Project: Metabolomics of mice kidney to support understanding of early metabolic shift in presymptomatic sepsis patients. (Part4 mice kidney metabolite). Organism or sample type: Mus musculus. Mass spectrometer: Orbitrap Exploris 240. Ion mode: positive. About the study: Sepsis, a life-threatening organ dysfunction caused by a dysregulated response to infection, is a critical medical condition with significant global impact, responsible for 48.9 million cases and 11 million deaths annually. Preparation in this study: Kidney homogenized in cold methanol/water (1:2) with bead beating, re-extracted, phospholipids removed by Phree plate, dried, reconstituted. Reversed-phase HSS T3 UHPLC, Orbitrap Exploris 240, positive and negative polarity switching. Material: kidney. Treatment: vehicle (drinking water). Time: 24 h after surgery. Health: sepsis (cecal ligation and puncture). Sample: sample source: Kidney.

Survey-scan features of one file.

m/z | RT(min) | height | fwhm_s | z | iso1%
776.308 | 7.33 | 6.3e5 | 10 | - | -
185.115 | 7.33 | 6.0e5 | 3 | - | -
195.099 | 7.33 | 5.7e5 | 3 | - | -
83.085 | 7.33 | 5.1e5 | 3 | - | -
173.117 | 7.33 | 4.5e5 | 6 | - | -
819.264 | 7.33 | 3.4e5 | 5 | - | -
109.101 | 7.33 | 3.3e5 | 14 | - | -
358.270 | 7.34 | 2.4e6 | 5 | 1 | 20
380.252 | 7.34 | 8.0e5 | 5 | - | -
764.176 | 7.35 | 7.0e5 | 3 | - | -
198.149 | 7.36 | 1.0e6 | 3 | - | -
776.413 | 7.36 | 4.1e5 | 9 | - | -
802.437 | 7.36 | 3.5e5 | 7 | - | -
566.299 | 7.37 | 1.3e6 | 3 | - | -
854.145 | 7.37 | 6.3e5 | 3 | - | -
186.149 | 7.37 | 4.4e5 | 4 | - | -
255.207 | 7.38 | 2.1e6 | 3 | - | -
89.071 | 7.38 | 1.2e6 | 3 | - | -
177.127 | 7.38 | 6.8e5 | 3 | - | -
207.159 | 7.39 | 1.3e6 | 3 | - | -
183.138 | 7.39 | 1.1e6 | 4 | - | -
222.146 | 7.39 | 1.0e6 | 3 | - | -
201.148 | 7.39 | 6.4e5 | 3 | - | -
165.127 | 7.39 | 6.0e5 | 3 | - | -
289.212 | 7.41 | 1.2e6 | 3 | - | -
95.085 | 7.41 | 8.6e5 | 3 | - | -
119.085 | 7.41 | 5.8e5 | 4 | - | -
759.280 | 7.42 | 4.6e5 | 5 | - | -
350.181 | 7.44 | 1.8e6 | 3 | - | -
761.907 | 7.44 | 1.4e6 | 4 | - | -
761.739 | 7.44 | 1.3e6 | 5 | 3 | 89
812.958 | 7.44 | 6.5e5 | 6 | - | -
842.051 | 7.44 | 5.3e5 | 3 | - | -
652.154 | 7.45 | 2.0e6 | 2 | - | -
814.941 | 7.45 | 1.6e6 | 3 | - | -
372.286 | 7.45 | 1.0e6 | 3 | - | -
652.355 | 7.45 | 1.0e6 | 3 | - | -
392.255 | 7.45 | 6.1e5 | 5 | - | -
828.306 | 7.45 | 5.9e5 | 3 | - | -
309.227 | 7.47 | 1.9e6 | 4 | - | -
770.636 | 7.49 | 2.0e6 | 3 | - | -
771.438 | 7.49 | 1.8e6 | 3 | - | -
642.364 | 7.49 | 1.5e6 | 3 | - | -
643.033 | 7.49 | 1.4e6 | 3 | - | -
937.842 | 7.51 | 1.2e6 | 5 | - | -
212.164 | 7.55 | 1.2e6 | 3 | - | -
158.027 | 7.57 | 1.3e6 | 3 | - | -
236.072 | 7.57 | 1.2e6 | 3 | - | -
214.180 | 7.58 | 2.4e6 | 3 | - | -
268.188 | 7.58 | 9.3e5 | 3 | - | -
287.149 | 7.60 | 2.2e6 | 3 | - | -
799.141 | 7.60 | 1.3e6 | 3 | - | -
347.170 | 7.60 | 1.1e6 | 3 | - | -
799.227 | 7.60 | 5.9e5 | 3 | - | -
799.048 | 7.61 | 1.9e6 | 2 | - | -
798.957 | 7.61 | 1.8e6 | 3 | - | -
878.854 | 7.61 | 1.2e6 | 3 | - | -
798.776 | 7.61 | 8.8e5 | 3 | - | -
878.552 | 7.61 | 8.1e5 | 3 | - | -
171.138 | 7.61 | 3.9e5 | 11 | - | -
203.128 | 7.62 | 1.2e6 | 3 | - | -
225.110 | 7.62 | 6.1e5 | 3 | - | -
238.179 | 7.62 | 3.8e5 | 5 | - | -
181.122 | 7.63 | 8.6e5 | 3 | - | -
683.546 | 7.65 | 1.9e6 | 3 | - | -
683.379 | 7.65 | 1.4e6 | 3 | 3 | 107
381.254 | 7.65 | 1.1e6 | 3 | - | -
87.044 | 7.66 | 2.1e6 | 3 | - | -
819.852 | 7.66 | 1.4e6 | 3 | - | -
820.054 | 7.66 | 1.3e6 | 3 | - | -
820.255 | 7.66 | 1.3e6 | 3 | - | -
205.143 | 7.66 | 1.0e6 | 3 | - | -
223.133 | 7.66 | 5.9e5 | 3 | - | -
186.149 | 7.66 | 5.3e5 | 3 | - | -
332.161 | 7.67 | 2.0e6 | 3 | - | -
257.222 | 7.67 | 1.2e6 | 3 | - | -
337.116 | 7.67 | 7.2e5 | 3 | - | -
315.134 | 7.67 | 5.0e5 | 3 | - | -
384.296 | 7.69 | 1.3e6 | 4 | - | -
163.075 | 7.69 | 1.0e6 | 3 | - | -
367.269 | 7.69 | 9.9e5 | 4 | - | -
259.238 | 7.71 | 1.7e6 | 3 | - | -
217.122 | 7.72 | 1.4e6 | 3 | - | -
251.128 | 7.72 | 7.7e5 | 3 | - | -
299.062 | 7.73 | 1.5e6 | 3 | - | -
495.224 | 7.74 | 1.0e6 | 3 | - | -
113.060 | 7.74 | 9.7e5 | 3 | - | -
298.178 | 7.75 | 1.7e6 | 3 | - | -
891.459 | 7.75 | 1.6e6 | 3 | - | -
810.597 | 7.75 | 1.5e6 | 4 | - | -
810.782 | 7.75 | 1.5e6 | 4 | - | -
243.195 | 7.75 | 1.4e6 | 3 | - | -
891.357 | 7.75 | 1.3e6 | 3 | 2 | 61
177.055 | 7.75 | 1.0e6 | 3 | - | -
249.149 | 7.75 | 9.5e5 | 6 | - | -
242.211 | 7.75 | 8.7e5 | 3 | - | -
227.212 | 7.75 | 8.0e5 | 3 | - | -
229.180 | 7.76 | 2.4e6 | 4 | - | -
891.655 | 7.76 | 2.3e6 | 4 | - | -
202.078 | 7.76 | 2.2e6 | 35 | - | -
810.690 | 7.76 | 1.7e6 | 3 | - | -
891.558 | 7.76 | 1.7e6 | 3 | - | -
266.152 | 7.76 | 1.7e6 | 4 | - | -
810.508 | 7.76 | 1.5e6 | 5 | - | -
810.873 | 7.76 | 1.4e6 | 3 | - | -
891.756 | 7.76 | 1.3e6 | 4 | - | -
810.417 | 7.76 | 9.7e5 | 5 | - | -
203.086 | 7.76 | 6.8e5 | 8 | - | -
95.085 | 7.76 | 6.2e5 | 6 | - | -
822.320 | 7.76 | 4.2e5 | 5 | - | -
109.101 | 7.78 | 1.7e6 | 4 | - | -
241.177 | 7.79 | 7.1e5 | 3 | - | -
235.133 | 7.79 | 5.3e5 | 7 | - | -
617.357 | 7.79 | 5.0e5 | 3 | - | -
195.138 | 7.80 | 3.5e5 | 14 | - | -
346.222 | 7.81 | 7.6e5 | 3 | - | -
219.138 | 7.81 | 4.1e5 | 4 | - | -
175.112 | 7.82 | 6.4e5 | 3 | - | -
191.164 | 7.82 | 5.2e5 | 3 | - | -
225.061 | 7.83 | 2.4e6 | 3 | - | -
448.218 | 7.83 | 1.6e6 | 3 | - | -
225.043 | 7.83 | 9.4e5 | 3 | - | -
264.055 | 7.83 | 7.2e5 | 3 | - | -
237.079 | 7.83 | 5.6e5 | 3 | - | -
215.164 | 7.83 | 3.8e5 | 5 | - | -
170.154 | 7.84 | 6.5e5 | 3 | - | -
241.141 | 7.84 | 4.4e5 | 3 | - | -
240.196 | 7.84 | 4.1e5 | 3 | - | -
201.149 | 7.84 | 3.9e5 | 3 | - | -
265.104 | 7.85 | 9.4e5 | 3 | - | -
442.338 | 7.85 | 8.1e5 | 5 | - | -
308.171 | 7.85 | 6.3e5 | 3 | - | -
237.147 | 7.85 | 5.1e5 | 5 | - | -
174.992 | 7.89 | 1.4e6 | 3 | - | -
534.255 | 7.89 | 9.2e5 | 3 | - | -
348.990 | 7.89 | 8.6e5 | 3 | - | -
350.987 | 7.89 | 6.7e5 | 3 | - | -
254.994 | 7.89 | 4.5e5 | 3 | - | -
98.984 | 7.89 | 4.3e5 | 3 | - | -
176.989 | 7.89 | 4.2e5 | 3 | - | -
244.206 | 7.90 | 3.9e5 | 3 | - | -
90.977 | 7.91 | 4.4e5 | 78 | - | -
266.139 | 7.93 | 1.0e6 | 3 | - | -
202.180 | 7.93 | 7.4e5 | 3 | - | -
197.154 | 7.93 | 3.5e5 | 13 | - | -
242.211 | 7.94 | 5.0e5 | 4 | - | -
620.292 | 7.95 | 6.6e5 | 3 | - | -
396.274 | 7.96 | 3.3e5 | 3 | - | -
225.148 | 7.97 | 1.4e6 | 3 | - | -
81.070 | 7.97 | 1.2e6 | 3 | - | -
139.148 | 7.97 | 1.1e6 | 3 | - | -
177.127 | 7.97 | 6.9e5 | 3 | - | -
179.107 | 7.97 | 5.2e5 | 3 | - | -
97.101 | 7.97 | 4.5e5 | 3 | - | -
135.080 | 7.97 | 4.5e5 | 3 | - | -
309.204 | 7.98 | 8.2e5 | 4 | - | -
187.148 | 7.98 | 3.4e5 | 3 | - | -
225.196 | 8.01 | 1.3e6 | 3 | - | -
209.154 | 8.01 | 1.2e6 | 3 | - | -
371.241 | 8.02 | 1.3e6 | 69 | - | -
228.269 | 8.02 | 9.7e5 | 3 | - | -
361.327 | 8.03 | 8.3e5 | 18 | - | -
295.190 | 8.03 | 4.8e5 | 3 | - | -
318.281 | 8.03 | 4.4e5 | 3 | - | -
299.062 | 8.03 | 3.4e5 | 7 | - | -
198.185 | 8.04 | 7.1e5 | 3 | - | -
288.290 | 8.06 | 1.0e6 | 7 | - | -
227.201 | 8.06 | 7.7e5 | 3 | - | -
376.298 | 8.06 | 6.5e5 | 20 | - | -
384.275 | 8.06 | 3.4e5 | 6 | - | -
302.269 | 8.07 | 1.4e6 | 3 | - | -
437.194 | 8.07 | 1.4e6 | 3 | 1 | 28
119.086 | 8.07 | 8.8e5 | 3 | - | -
446.254 | 8.07 | 8.3e5 | 3 | - | -
281.138 | 8.07 | 4.5e5 | 3 | - | -
460.270 | 8.07 | 3.9e5 | 3 | - | -
184.170 | 8.07 | 3.6e5 | 3 | - | -
249.206 | 8.08 | 1.6e6 | 4 | 1 | 17
341.305 | 8.08 | 4.8e5 | 10 | - | -
173.154 | 8.08 | 4.2e5 | 4 | - | -
616.177 | 8.08 | 4.0e5 | 3 | - | -
381.298 | 8.09 | 2.0e6 | 11 | 1 | 24
219.138 | 8.09 | 9.5e5 | 4 | - | -
359.316 | 8.09 | 7.5e5 | 12 | - | -
254.212 | 8.09 | 4.3e5 | 3 | - | -
230.248 | 8.10 | 7.8e5 | 3 | - | -
214.253 | 8.12 | 5.7e5 | 3 | - | -
217.122 | 8.12 | 4.1e5 | 3 | - | -
283.188 | 8.12 | 3.8e5 | 3 | - | -
129.054 | 8.13 | 7.4e5 | 5 | - | -
143.070 | 8.13 | 4.6e5 | 3 | - | -
331.217 | 8.13 | 4.3e5 | 3 | - | -
377.301 | 8.13 | 3.4e5 | 7 | - | -
227.164 | 8.14 | 2.1e6 | 3 | 1 | 15
171.102 | 8.14 | 1.8e6 | 3 | - | -
209.154 | 8.14 | 1.6e6 | 4 | 1 | 14
249.146 | 8.14 | 1.0e6 | 3 | - | -
189.112 | 8.14 | 7.4e5 | 3 | - | -
430.347 | 8.14 | 5.8e5 | 3 | - | -
706.329 | 8.14 | 5.1e5 | 3 | - | -
